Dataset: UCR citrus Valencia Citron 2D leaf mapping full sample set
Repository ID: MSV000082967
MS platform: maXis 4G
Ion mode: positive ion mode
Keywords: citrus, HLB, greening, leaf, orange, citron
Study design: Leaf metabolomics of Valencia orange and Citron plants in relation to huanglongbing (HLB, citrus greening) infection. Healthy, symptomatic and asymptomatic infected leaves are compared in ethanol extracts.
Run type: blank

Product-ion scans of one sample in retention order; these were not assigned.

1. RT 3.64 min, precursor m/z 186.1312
Vs over 50% | 163.113
S 20 to 50% | 84.962, 158.016, 168.994, 186.129
M 5 to 20% | 97.048, 121.023, 146.108, 162.011, 162.827

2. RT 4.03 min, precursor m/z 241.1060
Vs over 50% | 241.106
M 5 to 20% | 131.003, 141.939, 199.025, 202.947, 203.910, 210.957, 218.118, 232.959, 235.011

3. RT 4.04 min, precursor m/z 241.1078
Vs over 50% | 241.107
M 5 to 20% | 149.027, 151.110, 157.018, 185.990, 203.885, 207.965, 211.995, 219.073, 222.066

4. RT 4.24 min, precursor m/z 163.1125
Vs over 50% | 163.113
S 20 to 50% | 107.050
M 5 to 20% | 102.975, 117.956, 131.963, 135.095, 140.056, 140.983, 140.998, 142.978

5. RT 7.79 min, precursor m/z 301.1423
Vs over 50% | 301.145
M 5 to 20% | 80.945, 173.987, 183.100, 215.859, 243.043, 245.071, 257.967, 293.993, 299.346

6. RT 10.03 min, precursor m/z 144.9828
Vs over 50% | 121.968, 144.987
S 20 to 50% | 131.961
M 5 to 20% | 123.963, 132.018, 133.960
W up to 5% | 135.969, 138.995

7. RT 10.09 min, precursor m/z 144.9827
Vs over 50% | 121.966, 144.981
S 20 to 50% | 103.957, 131.962
M 5 to 20% | 117.961, 122.975, 123.960, 139.113

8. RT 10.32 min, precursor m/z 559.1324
Vs over 50% | 559.133
W up to 5% | 130.981, 185.984, 223.058, 285.022, 322.833, 372.097, 373.102, 375.104, 469.870

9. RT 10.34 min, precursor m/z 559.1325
Vs over 50% | 559.133
W up to 5% | 225.061, 227.028, 287.017, 355.085, 356.065, 357.067, 373.102, 374.098, 514.248

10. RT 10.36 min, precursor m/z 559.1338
Vs over 50% | 559.133
W up to 5% | 179.918, 211.047, 226.063, 229.026, 286.023, 299.049, 426.984, 454.851, 515.102

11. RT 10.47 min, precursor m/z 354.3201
Vs over 50% | 354.322
S 20 to 50% | 331.309
M 5 to 20% | 147.047, 148.049, 184.893, 307.694, 313.282, 331.349, 332.311, 333.303

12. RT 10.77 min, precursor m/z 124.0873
Vs over 50% | 124.088
S 20 to 50% | 123.969
M 5 to 20% | 123.093, 124.040

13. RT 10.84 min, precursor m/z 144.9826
Vs over 50% | 121.966, 144.980
M 5 to 20% | 114.955, 117.980, 123.966
W up to 5% | 103.050, 122.972, 131.963

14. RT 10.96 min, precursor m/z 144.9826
Vs over 50% | 121.967, 144.983
M 5 to 20% | 121.945, 131.965, 132.968

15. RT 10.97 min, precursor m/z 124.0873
Vs over 50% | 124.086
S 20 to 50% | 124.039
M 5 to 20% | 123.091, 123.967

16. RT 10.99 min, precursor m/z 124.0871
Vs over 50% | 124.088
S 20 to 50% | 124.040
W up to 5% | 123.298

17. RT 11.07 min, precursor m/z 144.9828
Vs over 50% | 121.967, 144.985
S 20 to 50% | 131.962
M 5 to 20% | 88.051, 123.961, 133.954

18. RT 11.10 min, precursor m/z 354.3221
Vs over 50% | 331.304, 354.319
S 20 to 50% | 332.306
M 5 to 20% | 131.090, 139.001, 295.294, 313.291, 349.310, 351.329, 352.124

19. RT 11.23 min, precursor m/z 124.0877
Vs over 50% | 124.087
M 5 to 20% | 123.089, 123.964, 124.037, 124.060

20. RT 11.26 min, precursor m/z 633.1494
Vs over 50% | 633.150
W up to 5% | 134.102, 172.979, 223.067, 228.044, 283.087, 356.073, 357.066, 361.022, 466.913

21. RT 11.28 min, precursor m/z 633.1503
Vs over 50% | 633.151
W up to 5% | 225.049, 285.014, 287.005, 299.077, 371.101, 372.103, 373.104, 374.110, 447.115

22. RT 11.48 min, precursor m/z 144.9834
Vs over 50% | 121.966, 144.985
S 20 to 50% | 131.962
M 5 to 20% | 123.965, 135.973
W up to 5% | 117.978, 132.960

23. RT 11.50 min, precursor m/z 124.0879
Vs over 50% | 124.086
S 20 to 50% | 124.037
M 5 to 20% | 123.047, 123.097, 123.964

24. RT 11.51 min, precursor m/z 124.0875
Vs over 50% | 124.087
W up to 5% | 115.966

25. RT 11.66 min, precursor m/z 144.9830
Vs over 50% | 121.967, 144.981
M 5 to 20% | 131.964
W up to 5% | 114.950, 123.948, 133.960

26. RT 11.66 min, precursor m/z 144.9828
Vs over 50% | 121.967, 144.984
S 20 to 50% | 131.964
W up to 5% | 123.956, 127.028, 132.946, 133.958

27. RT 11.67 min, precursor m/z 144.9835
Vs over 50% | 121.968, 144.986
S 20 to 50% | 131.964
M 5 to 20% | 85.038, 133.977
W up to 5% | 103.959, 123.963

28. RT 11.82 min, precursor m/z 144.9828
Vs over 50% | 121.967, 144.983
S 20 to 50% | 131.962
W up to 5% | 123.965, 132.961

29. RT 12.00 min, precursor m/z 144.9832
Vs over 50% | 121.967, 144.984
M 5 to 20% | 123.965, 131.964
W up to 5% | 119.972, 132.967

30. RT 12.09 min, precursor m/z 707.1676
Vs over 50% | 707.167
M 5 to 20% | 441.293
W up to 5% | 90.972, 167.054, 198.865, 286.996, 297.087, 357.068, 445.116, 544.054

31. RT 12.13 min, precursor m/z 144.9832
Vs over 50% | 121.967, 144.985
M 5 to 20% | 122.971, 123.963, 131.961
W up to 5% | 102.952, 104.046, 115.967, 116.955

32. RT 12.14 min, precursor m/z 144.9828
Vs over 50% | 121.967, 144.985
S 20 to 50% | 131.962
M 5 to 20% | 85.038, 122.972, 123.964, 133.955

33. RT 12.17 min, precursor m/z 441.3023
Vs over 50% | 441.302
M 5 to 20% | 80.952, 124.045, 163.073, 184.887, 270.878, 365.282, 393.924, 439.031, 439.195

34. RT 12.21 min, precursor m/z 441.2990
Vs over 50% | 441.303
M 5 to 20% | 281.035, 333.834, 337.901, 399.886, 419.474

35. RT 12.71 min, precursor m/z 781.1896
Vs over 50% | 781.190
M 5 to 20% | 267.007, 355.071, 356.076, 371.102, 372.096
W up to 5% | 223.067, 225.043, 357.074, 521.136

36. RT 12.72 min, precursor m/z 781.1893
Vs over 50% | 781.187
M 5 to 20% | 371.103, 372.101
W up to 5% | 225.040, 285.009, 299.063, 355.071, 373.103, 429.089, 431.096

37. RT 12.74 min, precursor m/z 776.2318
Vs over 50% | 225.042, 285.011, 299.067, 355.070, 359.030, 371.102, 445.119
S 20 to 50% | 223.066, 372.101, 373.099

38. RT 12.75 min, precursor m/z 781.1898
Vs over 50% | 781.185
M 5 to 20% | 373.100
W up to 5% | 299.063, 300.069, 355.079, 356.073, 357.073, 371.099, 372.100, 447.127

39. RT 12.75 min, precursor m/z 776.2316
Vs over 50% | 223.063, 225.044, 285.010, 299.066, 355.067, 371.101, 445.122
S 20 to 50% | 356.072, 372.105, 429.085

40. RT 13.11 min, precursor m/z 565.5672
Vs over 50% | 282.282, 310.311, 565.570
S 20 to 50% | 283.282
M 5 to 20% | 190.900, 281.292, 299.306, 309.326, 311.314, 327.342

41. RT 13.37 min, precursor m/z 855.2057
Vs over 50% | 855.208
M 5 to 20% | 281.054, 285.015, 299.065, 355.072, 356.071, 371.102, 372.107, 445.121, 446.123

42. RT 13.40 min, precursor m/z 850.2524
Vs over 50% | 225.043, 299.065, 355.068, 371.101
S 20 to 50% | 223.062, 266.996, 281.055, 285.012, 359.031, 445.113

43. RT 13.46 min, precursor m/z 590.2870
Vs over 50% | 549.257
S 20 to 50% | 533.228, 550.262, 551.260, 587.555
M 5 to 20% | 219.091, 331.151, 535.237, 552.266, 588.551

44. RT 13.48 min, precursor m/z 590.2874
Vs over 50% | 549.260
S 20 to 50% | 551.258, 587.558
M 5 to 20% | 355.061, 533.229, 534.235, 550.254, 552.259, 588.422, 588.556

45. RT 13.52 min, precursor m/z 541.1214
Vs over 50% | 541.120
M 5 to 20% | 299.066, 300.060, 301.063, 417.035, 521.138, 538.159
W up to 5% | 211.093, 302.048, 505.111

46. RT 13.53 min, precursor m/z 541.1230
Vs over 50% | 541.122
M 5 to 20% | 167.060, 203.057, 223.061, 300.054, 301.056, 493.095, 518.826, 521.138, 522.142

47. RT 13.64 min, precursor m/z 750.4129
Vs over 50% | 709.383
S 20 to 50% | 710.386, 711.385
M 5 to 20% | 333.068, 693.348, 695.349, 712.387
W up to 5% | 331.148, 694.353, 750.403

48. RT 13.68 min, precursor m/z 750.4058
Vs over 50% | 709.383
S 20 to 50% | 710.387, 711.383
M 5 to 20% | 693.354, 695.349, 712.381
W up to 5% | 175.114, 487.188, 694.343, 696.356

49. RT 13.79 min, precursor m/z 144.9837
Vs over 50% | 121.967, 144.984
M 5 to 20% | 123.967, 131.962
W up to 5% | 133.962

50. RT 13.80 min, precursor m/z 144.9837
Vs over 50% | 121.967, 144.983
S 20 to 50% | 131.962
M 5 to 20% | 123.965
W up to 5% | 104.045, 133.959

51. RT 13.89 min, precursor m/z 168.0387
Vs over 50% | 168.039
S 20 to 50% | 151.013
M 5 to 20% | 90.978, 121.007, 124.086, 140.956, 150.055, 150.103, 151.087, 158.955

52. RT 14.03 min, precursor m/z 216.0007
Vs over 50% | 173.992
S 20 to 50% | 87.977, 148.955
M 5 to 20% | 115.014, 117.959, 133.978, 135.972, 174.106, 174.968, 190.103

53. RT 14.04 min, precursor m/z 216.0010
Vs over 50% | 173.991
S 20 to 50% | 87.978
M 5 to 20% | 111.115, 124.088, 153.942, 154.989, 174.993, 188.980, 195.059, 201.127

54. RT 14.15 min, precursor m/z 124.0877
Vs over 50% | 124.088
W up to 5% | 83.057

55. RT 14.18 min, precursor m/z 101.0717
Vs over 50% | 101.071
M 5 to 20% | 77.924, 99.003

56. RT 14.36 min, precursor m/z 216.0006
Vs over 50% | 87.978, 173.989
S 20 to 50% | 215.999
M 5 to 20% | 80.948
W up to 5% | 90.972, 133.939, 146.936, 174.017, 174.993, 175.089

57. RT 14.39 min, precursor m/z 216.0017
Vs over 50% | 173.990
S 20 to 50% | 87.978, 216.001
M 5 to 20% | 80.949, 90.978, 192.012
W up to 5% | 100.974, 148.939, 204.118, 213.143

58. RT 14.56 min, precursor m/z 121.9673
Vs over 50% | 121.968
W up to 5% | 82.066, 110.062

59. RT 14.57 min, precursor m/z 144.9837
Vs over 50% | 121.967, 144.984
M 5 to 20% | 123.966, 131.963

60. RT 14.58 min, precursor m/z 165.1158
Vs over 50% | 165.115
S 20 to 50% | 124.088, 148.092
M 5 to 20% | 107.057, 123.092, 124.067, 125.083, 125.114, 147.094, 149.088

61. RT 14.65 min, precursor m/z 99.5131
Vs over 50% | 97.010
S 20 to 50% | 88.006, 98.007
M 5 to 20% | 78.999, 89.004
W up to 5% | 79.990, 83.997

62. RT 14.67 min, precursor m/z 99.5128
Vs over 50% | 97.010
S 20 to 50% | 88.006, 98.007
M 5 to 20% | 89.002, 93.001, 96.008
W up to 5% | 79.001, 83.999, 91.010, 92.953

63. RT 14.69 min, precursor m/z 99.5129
Vs over 50% | 97.010
S 20 to 50% | 88.005
M 5 to 20% | 78.999, 89.011, 96.014, 98.008

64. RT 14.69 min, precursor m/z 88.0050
Vs over 50% | 85.004, 86.007, 88.004

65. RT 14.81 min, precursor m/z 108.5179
Vs over 50% | 87.004, 96.010
S 20 to 50% | 97.030, 106.033
M 5 to 20% | 78.000, 85.002, 86.008, 89.940, 99.948, 105.012

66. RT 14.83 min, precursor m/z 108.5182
Vs over 50% | 87.005
S 20 to 50% | 96.009, 97.030
M 5 to 20% | 77.998, 86.006, 89.954, 97.133, 97.991, 105.016, 106.033

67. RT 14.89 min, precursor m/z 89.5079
Vs over 50% | 87.005
M 5 to 20% | 78.000, 86.007
W up to 5% | 88.007

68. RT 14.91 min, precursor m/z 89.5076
Vs over 50% | 87.004
M 5 to 20% | 78.001, 86.007
W up to 5% | 88.005
